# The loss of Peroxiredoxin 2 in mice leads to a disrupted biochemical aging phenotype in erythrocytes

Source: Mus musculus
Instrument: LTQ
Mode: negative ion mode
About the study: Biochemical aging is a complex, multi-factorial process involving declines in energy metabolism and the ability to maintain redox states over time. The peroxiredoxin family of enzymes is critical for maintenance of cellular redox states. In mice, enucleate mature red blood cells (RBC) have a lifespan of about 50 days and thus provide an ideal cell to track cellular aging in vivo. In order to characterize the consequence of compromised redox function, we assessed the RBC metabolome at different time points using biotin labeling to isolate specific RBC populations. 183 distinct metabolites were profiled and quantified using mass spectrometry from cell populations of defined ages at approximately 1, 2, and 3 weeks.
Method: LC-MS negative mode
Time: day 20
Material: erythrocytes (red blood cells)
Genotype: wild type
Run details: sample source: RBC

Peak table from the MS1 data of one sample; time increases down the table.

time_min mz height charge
0.11 365.2 1.4e3 -
0.13 222.9 2.5e3 -
0.18 120.3 2.7e3 -
0.19 156.3 2.2e3 -
0.22 106.4 1.7e4 -
0.23 222.3 1.4e3 -
0.23 273.0 1.4e3 -
0.24 216.2 1.4e3 -
0.26 222.6 1.8e3 -
0.27 316.8 2.2e3 -
0.32 282.4 1.5e3 -
0.35 330.6 1.4e3 -
0.36 222.4 1.5e3 -
0.39 156.3 2.1e3 -
0.40 120.3 2.8e3 -
0.41 216.6 2.5e3 -
0.41 160.2 2.1e3 -
0.46 117.1 1.1e4 -
0.49 118.1 2.1e3 -
0.49 295.0 1.8e3 -
0.51 195.0 5.5e3 -
0.53 287.0 2.5e3 -
0.54 364.9 1.6e4 1
0.54 364.3 6.1e3 -
0.54 342.8 2.6e3 1
0.54 805.1 1.7e3 -
0.54 270.4 1.5e3 -
0.54 552.9 1.4e3 1
0.55 604.8 1.2e4 1
0.55 842.1 1.3e3 -
0.55 309.0 3.6e3 1
0.55 678.8 1.4e3 -
0.55 397.1 1.3e3 -
0.56 432.8 8.5e3 -
0.56 369.0 5.3e3 -
0.56 524.8 4.2e3 -
0.56 154.2 3.7e3 -
0.56 556.7 2.8e3 -
0.56 422.3 1.4e3 -
0.57 352.9 1.5e4 -
0.57 191.1 9.9e3 1
0.57 335.0 4.9e3 -
0.57 291.0 3.8e3 -
0.57 636.5 3.2e3 -
0.57 716.0 1.5e3 -
0.58 275.0 6.6e3 -
0.58 461.1 1.4e3 -
0.58 338.2 1.3e4 -
0.59 354.1 1.7e4 1
0.59 478.4 1.3e4 -
0.59 284.3 5.6e3 -
0.59 434.7 3.7e3 -
0.59 298.4 1.9e3 -
0.59 220.3 1.8e3 -
0.59 257.3 1.5e3 -
0.60 576.5 7.9e3 -
0.60 451.8 6.8e3 -
0.60 657.8 6.0e3 -
0.60 534.7 4.4e3 -
0.60 114.2 3.8e3 -
0.60 470.6 3.8e3 -
0.60 619.6 3.2e3 -
0.60 632.5 2.5e3 -
0.60 746.3 2.0e3 -
0.60 337.0 2.0e3 -
0.60 755.6 2.0e3 -
0.60 666.3 1.9e3 -
0.60 568.6 1.7e3 -
0.60 691.7 1.5e3 -
0.60 744.6 1.5e3 -
0.60 566.5 1.4e3 -
0.61 187.1 1.5e4 -
0.61 552.5 1.2e4 1
0.61 269.0 1.2e4 1
0.61 480.5 1.2e4 -
0.61 366.9 1.1e4 -
0.61 522.0 9.8e3 -
0.61 289.1 9.4e3 -
0.61 658.5 9.0e3 -
0.61 558.5 8.4e3 1
0.61 392.6 8.2e3 -
0.61 333.9 3.9e3 -
0.61 461.9 3.9e3 -
0.61 533.6 3.7e3 -
0.61 500.5 3.6e3 -
0.61 610.4 3.4e3 -
0.61 674.5 3.3e3 -
0.61 247.2 3.2e3 -
0.61 729.7 3.1e3 -
0.61 582.5 3.0e3 1
0.61 579.0 2.5e3 -
0.61 660.5 2.5e3 -
0.61 359.0 2.3e3 -
0.61 656.6 2.2e3 -
0.61 311.1 1.8e3 -
0.61 273.1 1.8e3 -
0.61 937.8 1.8e3 -
0.61 774.3 1.7e3 -
0.61 443.1 1.7e3 -
0.61 621.6 1.6e3 -
0.61 665.2 1.6e3 -
0.61 888.4 1.6e3 -
0.61 722.9 1.3e3 -
0.61 603.6 1.2e4 -
0.61 357.1 1.0e4 -
0.61 252.6 9.5e3 1
0.61 701.5 9.1e3 -
0.61 484.8 6.6e3 -
0.61 402.7 6.5e3 -
0.61 748.6 5.0e3 1
0.61 717.4 3.8e3 -
0.61 679.9 3.4e3 1
0.61 188.5 3.2e3 -
0.61 692.7 3.1e3 1
0.61 178.0 2.6e3 -
0.61 631.0 2.5e3 -
0.61 456.9 2.3e3 -
0.61 732.3 1.8e3 -
0.61 742.2 1.8e3 -
0.61 654.6 1.7e3 -
0.61 779.5 1.6e3 -
0.61 608.4 1.6e3 -
0.61 638.8 1.4e3 -
0.62 356.9 1.6e4 -
0.62 392.8 7.0e3 -
0.62 387.0 5.7e3 -
0.62 373.0 3.7e3 -
0.62 176.1 3.4e3 -
0.62 551.7 2.6e3 -
0.62 539.7 2.4e3 -
0.62 447.0 1.8e3 -
0.62 760.2 1.7e3 -
0.62 634.6 1.4e3 -
0.63 106.3 1.6e4 -
0.63 662.5 5.5e3 -
0.63 261.2 3.0e3 -
0.63 760.8 2.7e3 1
0.63 781.0 2.7e3 -
0.63 349.1 2.4e3 -
0.63 502.8 1.9e3 -
0.63 906.7 1.8e3 -
0.63 879.5 1.7e3 -
0.64 294.9 8.2e3 -
0.64 442.0 5.5e3 -
0.64 614.3 3.6e3 -
0.64 268.2 3.4e3 -
0.64 646.8 3.4e3 -
0.64 376.9 2.7e3 -
0.64 738.4 1.9e3 -
0.64 335.9 1.8e3 -
0.64 244.0 1.1e4 1
0.64 160.2 7.7e3 -
0.64 341.8 7.7e3 -
0.64 175.0 4.7e3 -
0.64 223.0 4.7e3 -
0.64 238.2 2.1e3 -
0.65 408.5 7.8e3 -
0.65 326.0 5.6e3 -
0.65 234.0 4.1e3 -
0.65 485.9 3.3e3 -
0.65 258.2 3.2e3 -
0.65 236.0 2.1e3 -
0.65 702.4 1.7e3 -
0.65 291.2 1.2e4 -
0.65 380.0 1.2e4 -
0.65 199.9 1.1e4 -
0.65 332.0 9.2e3 -
0.65 148.1 8.7e3 -
0.65 598.2 6.4e3 -
0.65 438.1 6.3e3 -
0.65 294.0 1.9e3 -
0.66 140.3 1.2e4 -
0.66 491.0 8.8e3 -
0.67 211.0 1.2e4 -
0.67 159.0 1.1e4 -
0.68 407.9 1.7e4 -
0.68 286.9 1.6e4 -
0.68 471.6 1.4e4 -
0.68 718.9 1.4e4 -
0.68 871.5 1.4e4 -
0.68 278.7 1.3e4 -
0.68 181.1 8.2e3 -
0.68 443.6 1.7e4 -
0.68 486.7 1.6e4 -
0.68 814.8 1.6e4 -
0.68 547.9 1.6e4 -
0.68 343.9 1.5e4 -
0.68 360.6 1.5e4 -
0.68 707.9 1.5e4 -
0.68 470.5 1.3e4 -
0.68 296.8 1.2e4 -
0.68 136.1 1.2e4 -
0.68 785.3 1.2e4 -
0.68 381.8 1.2e4 -
0.68 606.4 1.1e4 -
0.68 851.8 9.6e3 -
0.69 531.7 1.6e4 -
0.69 730.6 1.6e4 -
0.69 643.4 1.6e4 -
0.69 506.7 1.6e4 -
